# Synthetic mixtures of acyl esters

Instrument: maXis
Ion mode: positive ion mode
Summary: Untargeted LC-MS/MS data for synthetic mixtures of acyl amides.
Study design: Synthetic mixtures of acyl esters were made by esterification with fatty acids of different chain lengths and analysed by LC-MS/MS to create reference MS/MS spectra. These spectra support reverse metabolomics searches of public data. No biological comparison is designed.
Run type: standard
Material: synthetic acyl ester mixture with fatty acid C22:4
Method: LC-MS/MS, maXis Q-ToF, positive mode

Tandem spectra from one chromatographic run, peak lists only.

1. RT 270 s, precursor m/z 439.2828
145.0979(5) 147.0784(6) 147.1157(6) 149.0958(100) 149.1333(12) 150.0992(15) 155.0822(4) 157.1037(7) 161.1303(6) 163.1096(5) 163.1502(7) 167.1071(41) 167.1407(7) 171.1137(5) 173.1306(6) 175.1447(5) 219.2136(13) 220.2139(5) 237.2230(18) 247.1683(6) 357.3167(9) 375.3296(10) 385.3105(22) 386.3149(12) 403.3201(86) 404.3226(17) 405.3315(8) 439.2817(29)

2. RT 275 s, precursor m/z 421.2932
145.0995(4) 147.0795(3) 147.1186(6) 149.0948(5) 157.1080(3) 161.1319(5) 167.0673(57) 173.1307(3) 175.1454(3) 185.1355(3) 193.1200(3) 195.0998(3) 231.1744(3) 263.1223(3) 419.2700(4) 421.2939(100)

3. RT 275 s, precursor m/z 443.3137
145.0986(5) 183.1120(5) 317.2083(6) 440.2848(6) 441.2969(8) 443.3167(100)

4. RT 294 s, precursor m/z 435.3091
151.0773(3) 161.0945(5) 165.0890(3) 167.0670(34) 167.1078(4) 183.1120(3) 187.1131(5) 197.0754(4) 199.1488(3) 213.1267(4) 219.1382(4) 231.1364(3) 325.2174(4) 355.2453(3) 433.1875(4) 433.2895(13) 435.3078(100)

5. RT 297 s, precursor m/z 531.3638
147.1192(3) 149.0940(5) 153.0914(3) 163.0750(9) 165.0885(4) 175.1508(3) 177.1640(5) 181.0862(8) 185.1335(3) 199.0947(7) 201.1619(5) 203.1816(3) 239.0901(6) 245.1530(3) 281.1364(100) 282.1397(13) 315.2688(5) 316.2767(3) 319.1892(8) 377.2294(5) 429.2965(16) 430.3010(6) 457.2941(17) 458.2975(7) 473.3253(4) 513.3552(14) 514.3617(5) 531.3674(60)

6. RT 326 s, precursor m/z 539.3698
145.1006(8) 147.0782(5) 149.0963(6) 149.1315(6) 151.1105(6) 155.0677(12) 159.1125(5) 161.1327(5) 163.1134(10) 171.1163(4) 189.1273(5) 199.1466(4) 201.1623(9) 207.1389(5) 211.1466(5) 225.1622(5) 229.1581(6) 256.2623(5) 269.1348(85) 270.1352(7) 329.2500(11) 369.2421(35) 370.2439(10) 385.2378(9) 405.2949(13) 406.2971(6) 537.3756(100) 539.3727(53)

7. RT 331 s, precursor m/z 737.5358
145.1006(5) 147.1147(5) 159.1180(5) 161.1337(9) 189.1635(9) 199.1471(6) 201.1646(5) 209.1321(6) 213.1646(5) 231.1734(6) 245.1548(8) 247.1712(9) 283.2394(5) 311.2357(5) 319.2403(5) 325.2163(6) 329.2507(7) 337.2481(5) 343.2264(13) 345.2412(5) 347.2556(6) 355.2632(100) 356.2662(19) 357.2772(11) 358.2830(5) 361.2356(5) 373.2708(5) 734.5027(7)

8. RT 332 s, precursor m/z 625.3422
167.0669(3) 189.1277(2) 207.1380(3) 329.2486(3) 393.9679(3) 455.9881(3) 475.9973(4) 477.9880(4) 540.0049(14) 541.0079(2) 558.0170(6) 559.0259(2) 622.0283(100) 623.0330(30) 623.4313(12)

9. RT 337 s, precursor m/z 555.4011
145.1033(3) 157.1033(3) 161.1288(2) 163.1086(2) 167.1440(2) 175.1135(3) 221.1211(2) 225.1496(4) 273.1457(32) 274.1487(3) 369.2423(74) 370.2454(25) 371.2539(7) 372.2986(3) 401.2288(8) 537.3900(5) 538.4029(3) 553.3877(100) 555.4005(53)

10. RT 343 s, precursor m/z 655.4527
147.0786(4) 149.0975(6) 151.1122(4) 161.1325(5) 171.1157(4) 173.1307(4) 175.1141(4) 183.0593(3) 185.1303(4) 207.0952(3) 229.1204(5) 235.1687(3) 251.0887(3) 251.1247(5) 269.1381(8) 287.1269(11) 327.2268(3) 355.2582(3) 369.2417(4) 401.2329(13) 403.2424(15) 404.2475(6) 583.3921(3) 619.3934(7) 623.4282(4) 637.4445(5) 653.4315(9) 655.4553(100)

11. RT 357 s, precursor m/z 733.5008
159.1178(11) 163.1109(9) 173.1313(11) 197.1312(8) 207.0981(10) 261.1103(8) 299.1593(12) 327.2368(8) 343.2259(12) 345.2405(9) 357.2393(11) 361.2383(11) 369.2414(18) 383.2159(15) 387.2569(15) 401.2302(58) 402.2281(8) 403.2543(9) 479.3013(20) 480.2984(25) 481.2980(10) 645.4150(18) 671.4786(13) 697.4629(10) 699.4877(8) 730.5036(19) 731.4904(43) 733.5018(100)

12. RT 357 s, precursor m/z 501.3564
147.0806(13) 147.1160(16) 149.0963(13) 153.1289(14) 161.1331(14) 163.1467(26) 167.1035(14) 177.0850(11) 181.0840(14) 181.1577(22) 191.1386(25) 199.1469(11) 203.1756(15) 207.1001(15) 233.1169(15) 235.1305(9) 237.2201(9) 263.2392(10) 265.2084(11) 315.2682(11) 349.2368(10) 355.2604(12) 427.3114(11) 498.3632(100) 499.3711(46)

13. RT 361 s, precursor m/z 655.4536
145.1018(5) 147.1163(4) 149.0984(3) 151.1106(4) 161.0943(3) 171.1184(5) 177.0899(3) 189.1273(3) 193.0825(4) 193.1194(4) 201.1265(4) 207.1744(3) 235.1289(3) 245.1563(4) 301.1395(5) 321.1699(3) 327.2277(3) 337.1678(3) 353.1917(3) 383.2213(3) 399.1827(5) 401.2314(51) 402.2355(14) 403.2400(11) 527.3701(5) 555.3684(4) 653.4382(9) 655.4545(100)

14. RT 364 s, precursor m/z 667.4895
145.1029(6) 147.0805(7) 151.1123(10) 177.0880(7) 185.1325(8) 189.1283(6) 191.1437(6) 195.0986(7) 209.0774(6) 231.1383(7) 233.1112(6) 247.1304(7) 307.1600(7) 321.2378(25) 326.2173(6) 343.2246(11) 369.2402(32) 370.2344(12) 385.2344(13) 387.2476(9) 399.2197(6) 401.2320(11) 403.2498(9) 425.3018(8) 593.3888(6) 664.4615(8) 665.4626(21) 667.4931(100)

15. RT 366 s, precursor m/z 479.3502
157.1012(2) 167.0687(12) 193.0872(2) 209.0758(3) 355.2596(3) 369.2402(10) 370.2477(2) 477.2869(3) 477.3549(100) 479.3521(37)

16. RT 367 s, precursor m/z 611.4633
149.1000(9) 157.1005(8) 167.0667(7) 185.1345(7) 189.1255(9) 195.0970(6) 201.1281(8) 207.1390(10) 209.0781(7) 215.1443(9) 229.1592(12) 245.1439(8) 253.1050(7) 267.1178(7) 297.2193(7) 303.1194(7) 325.2152(7) 353.1902(6) 368.2329(7) 369.2381(10) 383.2216(14) 384.2196(8) 387.2429(18) 439.2857(7) 443.3167(8) 593.4567(9) 609.4438(100) 611.4592(53)

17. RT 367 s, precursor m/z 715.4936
149.0961(2) 175.1126(2) 199.1496(2) 201.1275(2) 329.2458(2) 331.2641(3) 345.2373(3) 353.2533(2) 369.2400(95) 370.2443(22) 371.2493(6) 383.2204(4) 385.2346(4) 641.4438(3) 712.4683(3) 713.4827(9) 715.4922(100)

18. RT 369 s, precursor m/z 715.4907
145.0997(7) 147.1154(6) 151.1108(6) 185.1328(4) 187.1478(5) 195.1371(4) 207.0989(5) 219.1374(5) 245.1551(6) 325.2172(4) 327.2324(5) 329.2506(8) 331.2612(6) 343.2275(6) 355.2686(5) 367.2256(4) 367.2555(4) 369.2406(100) 370.2436(36) 371.2513(6) 372.2610(5) 383.2178(10) 385.2296(12) 387.2545(6) 533.3631(5) 641.4348(5) 713.4956(15) 715.4950(98)

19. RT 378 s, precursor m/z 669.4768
151.1133(3) 185.1336(4) 191.1469(4) 201.1198(4) 201.1625(4) 237.1107(3) 269.1371(11) 270.1328(3) 311.2444(5) 323.2513(9) 327.2334(4) 369.2390(10) 383.2230(4) 384.2162(5) 385.2347(15) 386.2371(3) 387.2515(15) 401.2299(32) 402.2314(9) 403.2406(5) 457.2919(4) 458.2939(4) 459.5166(4) 463.3076(7) 633.4100(3) 667.4182(4) 667.4962(21) 669.4716(100)

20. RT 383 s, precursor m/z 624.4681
393.9723(3) 455.9892(3) 475.9933(2) 477.9902(4) 540.0070(13) 558.0182(4) 622.0298(100) 624.4692(51)

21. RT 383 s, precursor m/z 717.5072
151.1113(2) 161.1332(2) 207.0983(2) 217.1581(2) 273.1482(4) 329.2460(2) 343.2245(2) 345.2435(2) 355.2643(3) 357.2846(2) 359.2893(1) 361.2349(2) 367.2255(7) 368.2191(2) 369.2404(16) 370.2443(4) 371.2515(5) 383.2171(11) 384.2186(4) 385.2348(16) 386.2369(4) 387.2504(5) 401.2281(2) 467.3513(9) 468.3486(4) 714.4973(5) 715.4958(29) 717.5062(100)

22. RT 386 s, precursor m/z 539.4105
147.0804(3) 147.1158(4) 165.1268(8) 179.1428(42) 180.1469(6) 181.1227(3) 189.1270(11) 207.1379(100) 208.1412(16) 225.1484(72) 226.1520(11)

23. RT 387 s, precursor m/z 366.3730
149.1307(20) 150.1317(13) 158.1526(11) 177.1653(11) 179.0691(11) 181.1545(11) 205.1944(10) 284.2987(48) 298.3110(100) 299.3152(12) 331.3337(14) 349.3517(10) 366.3747(61)

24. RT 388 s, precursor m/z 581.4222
145.0994(7) 147.1171(9) 155.1050(7) 161.0921(8) 163.1131(9) 163.1494(9) 165.0917(9) 187.1444(8) 189.1644(7) 197.0792(8) 205.1226(11) 219.1363(10) 261.1882(8) 269.1376(33) 270.1356(7) 323.1397(9) 327.2382(9) 329.2094(21) 369.2419(24) 371.2550(80) 372.2591(22) 409.3095(8) 447.3480(13) 505.3721(7) 578.4828(7) 578.6581(9) 579.4231(61) 581.4182(100)

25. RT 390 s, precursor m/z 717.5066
147.1149(3) 185.1315(3) 329.2487(2) 355.2591(4) 365.2051(2) 367.2256(7) 369.2403(39) 370.2421(10) 371.2515(15) 372.2548(2) 383.2194(100) 384.2226(30) 385.2330(24) 386.2360(6) 387.2450(4) 511.3394(5) 681.4804(2) 714.4941(3) 715.4894(35) 717.5074(67)

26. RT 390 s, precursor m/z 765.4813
145.1007(5) 161.1342(4) 173.1314(4) 187.1490(4) 205.1582(5) 255.1361(4) 297.2236(6) 298.2241(5) 307.2025(11) 325.2157(29) 326.2221(6) 329.2455(10) 343.2262(9) 357.2087(4) 365.2094(28) 366.2101(9) 369.2412(39) 370.2427(6) 397.2354(100) 398.2372(29) 399.2464(5) 697.4805(8) 729.5051(92) 730.5095(41) 731.5118(11) 733.4552(4) 763.5161(6) 765.4813(50)

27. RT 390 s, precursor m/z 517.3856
145.0983(6) 181.0817(6) 184.1694(100) 185.1720(18) 189.1631(6) 191.1808(8) 193.0824(10) 193.1189(7) 197.0819(9) 202.1819(19) 207.1003(8) 243.1742(9) 459.2660(6) 501.4589(10) 515.4471(6)

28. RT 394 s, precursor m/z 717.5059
147.1147(4) 163.1511(6) 187.1476(5) 191.1440(7) 197.1354(5) 199.1515(4) 201.1655(4) 213.1627(7) 229.1615(5) 246.1567(5) 327.2296(5) 329.2483(7) 343.2270(7) 355.2620(5) 361.2378(5) 369.2406(38) 370.2419(12) 371.2579(20) 383.2204(90) 384.2222(22) 385.2343(38) 386.2402(6) 387.2471(6) 683.5237(6) 684.5271(5) 714.5104(8) 715.4944(82) 717.5064(100)

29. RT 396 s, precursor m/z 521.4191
161.1331(24) 171.1156(24) 233.1195(24) 518.3754(40) 519.2866(29) 519.3735(69) 521.4144(100)

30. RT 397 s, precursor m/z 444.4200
147.1144(19) 149.1331(14) 156.1369(50) 159.1182(7) 167.0584(8) 172.1678(8) 177.1635(10) 184.1681(16) 198.1840(75) 199.1831(11) 212.2009(47) 213.2068(11) 224.2022(8) 226.2169(25) 238.2216(10) 240.2315(14) 252.2346(26) 254.2418(15) 266.2483(18) 268.2593(8) 280.2649(28) 292.2609(9) 294.2788(14) 306.2776(8) 308.2924(12) 318.2844(7) 359.0296(9) 444.4211(100)

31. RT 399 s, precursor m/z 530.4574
145.1036(29) 147.1177(26) 149.1326(52) 167.1448(64) 171.1171(33) 173.1328(58) 175.1505(20) 191.1425(85) 198.1841(100) 199.1927(37) 201.1647(22) 203.1760(47) 216.1950(26) 217.1582(20) 221.1117(22) 297.2547(21) 315.2652(23) 333.2805(48) 530.4646(31)

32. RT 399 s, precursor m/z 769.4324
151.1117(7) 152.0700(3) 173.1349(4) 201.1658(4) 253.1044(4) 325.2123(4) 327.2324(3) 329.2457(14) 343.2248(5) 351.2283(4) 365.2102(29) 366.2137(5) 367.2218(5) 369.2408(100) 370.2442(17) 371.2538(9) 383.2172(5) 697.4747(33) 698.4849(17) 699.4785(5) 731.4961(4) 733.4521(12) 734.4535(5) 735.4617(9) 736.4639(3) 767.4210(3) 767.5011(4) 767.5455(4)

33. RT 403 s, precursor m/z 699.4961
145.0995(7) 149.1329(4) 161.1318(4) 171.1189(7) 173.1313(5) 175.1468(4) 181.1154(3) 195.1354(4) 203.1806(4) 215.1814(3) 265.1953(3) 293.2275(3) 311.2349(3) 329.2480(12) 330.2497(3) 331.2613(5) 333.2823(4) 365.2230(4) 367.2251(66) 368.2282(19) 369.2405(16) 370.2406(5) 661.4769(3) 661.5070(3) 662.5184(4) 696.5052(3) 697.4910(25) 699.4967(100)

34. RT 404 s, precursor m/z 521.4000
147.0792(2) 147.1160(2) 149.1338(4) 151.1475(7) 159.0891(2) 160.0760(5) 161.1308(4) 163.1109(2) 179.1437(14) 189.1270(8) 190.1296(3) 207.1374(100) 208.1414(16) 209.1407(3) 518.3740(4) 519.3985(3)

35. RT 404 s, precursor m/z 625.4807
233.1171(3) 292.2291(2) 329.2570(3) 331.9533(2) 369.2401(5) 371.2548(3) 393.9758(2) 415.9712(2) 455.9839(3) 475.9919(3) 477.9880(5) 540.0050(16) 541.0112(4) 558.0100(5) 607.4672(3) 622.0309(100) 623.0317(36) 623.4672(10) 625.4808(73)

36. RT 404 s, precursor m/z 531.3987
191.0655(4) 198.1853(100) 199.1872(11) 216.1952(21) 217.1996(6) 277.1790(7) 528.4344(4) 529.3613(3) 529.3986(3)

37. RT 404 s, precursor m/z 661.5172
149.1331(5) 157.1009(3) 161.1292(3) 163.1439(2) 189.1610(2) 199.1481(2) 211.1481(3) 221.1587(2) 237.2215(2) 247.1392(3) 329.2085(100) 330.2127(22) 331.2153(3) 331.2622(2) 355.2572(4) 438.2925(3) 625.5061(2) 626.4630(2) 659.4141(2) 659.4601(4)

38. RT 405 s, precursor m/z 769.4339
147.1142(5) 213.1646(5) 245.1516(4) 325.2171(6) 329.2473(7) 343.2252(8) 351.2286(8) 355.2619(5) 365.2087(31) 366.2167(7) 369.2415(100) 370.2443(20) 371.2558(10) 383.2190(8) 401.1890(5) 421.2903(5) 433.2115(4) 697.4818(45) 698.4852(25) 699.4954(13) 700.4952(5) 733.4534(15) 734.4627(9) 735.4633(9) 736.4593(6) 767.4796(5) 767.5475(10) 769.4381(7)

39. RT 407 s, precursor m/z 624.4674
369.2404(89) 370.2450(24) 371.2498(4) 393.9690(3) 455.9871(3) 477.9893(4) 540.0080(11) 541.0067(2) 558.0165(3) 622.0294(100) 624.4685(48)

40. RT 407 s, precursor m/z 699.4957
161.1329(4) 171.1163(4) 173.1306(5) 189.1642(4) 199.1461(7) 201.1622(5) 203.1790(3) 209.1348(5) 213.1616(3) 215.1786(4) 247.1288(4) 255.1719(4) 311.2324(4) 329.2480(19) 330.2557(6) 331.2615(3) 347.2558(3) 355.2556(5) 365.2126(4) 367.2245(72) 368.2282(19) 369.2408(20) 370.2447(4) 623.4713(4) 624.4599(3) 661.5179(4) 697.4943(19) 699.4978(100)

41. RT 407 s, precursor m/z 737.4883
147.1168(6) 179.1067(6) 185.1369(6) 205.1210(6) 237.1165(5) 245.1559(5) 327.2313(5) 329.2428(5) 351.2327(5) 355.2615(11) 365.2081(7) 366.2132(7) 367.2237(21) 369.2405(100) 370.2463(18) 371.2496(6) 383.2281(6) 405.2175(8) 457.2892(5) 699.4995(21) 700.4932(10) 701.5128(59) 702.5130(30) 703.5180(8) 734.4620(6) 735.4726(20) 735.5275(9) 737.4870(30)

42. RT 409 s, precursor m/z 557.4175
147.1176(2) 171.1158(2) 175.1176(2) 181.1579(2) 201.1619(2) 213.1568(2) 225.1218(2) 233.1114(6) 234.1174(2) 247.1301(16) 248.1346(2) 555.4037(2) 557.4183(100)

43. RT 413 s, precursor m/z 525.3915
193.1194(5) 208.0779(12) 209.1520(3) 225.1662(3) 237.1111(4) 251.1289(4) 522.5982(28) 523.5978(20) 525.3933(100)

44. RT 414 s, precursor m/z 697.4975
145.0992(35) 149.1307(15) 159.1158(12) 171.1139(11) 175.1489(15) 185.1314(13) 187.1495(21) 201.1625(12) 205.1953(11) 213.1634(13) 219.1405(11) 253.1059(14) 259.1692(13) 311.2336(12) 327.2322(13) 329.2473(85) 330.2517(14) 331.2598(20) 345.2421(13) 365.2287(55) 367.2231(100) 369.2408(45) 623.4595(24) 624.4672(13) 659.4506(13) 661.5250(11) 695.5222(61) 697.4990(95)

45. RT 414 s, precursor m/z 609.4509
155.0687(10) 163.0796(5) 193.1269(4) 197.0813(5) 209.0752(5) 269.1379(50) 270.1367(8) 295.1530(9) 327.2326(4) 353.2668(5) 369.2401(14) 377.2503(6) 463.2325(4) 475.3780(7) 606.4522(4) 607.3494(6) 607.4526(100) 607.5139(32) 607.5882(4) 609.4478(49)

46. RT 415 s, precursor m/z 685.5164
159.1138(1) 179.0667(1) 195.0934(1) 267.1199(1) 329.2440(1) 353.2313(4) 354.2289(1) 609.4562(1) 610.4536(1) 682.4855(1) 682.5896(1) 683.4012(1) 683.5093(7) 685.5159(100)

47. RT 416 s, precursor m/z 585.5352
149.1315(7) 153.1263(8) 163.1484(8) 167.1427(8) 177.1630(7) 181.1573(4) 195.1738(4) 240.2323(100) 241.2334(19) 247.1307(10) 247.2421(26) 248.2452(6) 253.2645(8) 254.2494(16) 265.2528(55) 266.2575(9) 271.2748(82) 272.2774(15) 283.2635(23) 372.3265(14) 385.3610(6) 386.3420(49) 387.3456(12) 403.3689(12) 404.3714(5) 529.4955(5) 583.4326(11) 585.5335(9)

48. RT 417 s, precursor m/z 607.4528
269.1359(3) 323.2562(32) 324.2598(7) 605.4245(4) 605.5123(100) 607.4518(6)

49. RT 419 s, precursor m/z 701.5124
145.1016(4) 151.1129(8) 163.1475(6) 171.1192(6) 185.1318(3) 187.1457(4) 189.1300(3) 195.1383(5) 203.1802(5) 213.1643(7) 215.1418(5) 231.1743(12) 249.1843(4) 293.2239(4) 311.2368(6) 329.2480(16) 330.2507(4) 333.2810(6) 347.2602(5) 351.2315(3) 355.2613(5) 359.2976(11) 369.2420(100) 370.2438(24) 371.2461(9) 601.4262(4) 699.4951(11) 701.5107(100)

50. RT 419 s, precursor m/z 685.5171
195.0973(2) 203.1435(1) 223.0887(1) 227.2000(1) 237.1089(1) 253.1414(1) 325.1609(1) 353.2692(2) 401.2201(1) 405.2157(1) 431.2857(2) 682.5153(2) 682.5922(1) 683.4134(1) 683.5093(8) 685.5161(100)

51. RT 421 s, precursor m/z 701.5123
329.2508(3) 351.2325(2) 355.2602(8) 369.2407(100) 370.2436(23) 371.2541(3) 601.4205(2) 699.4973(4) 701.5118(100)
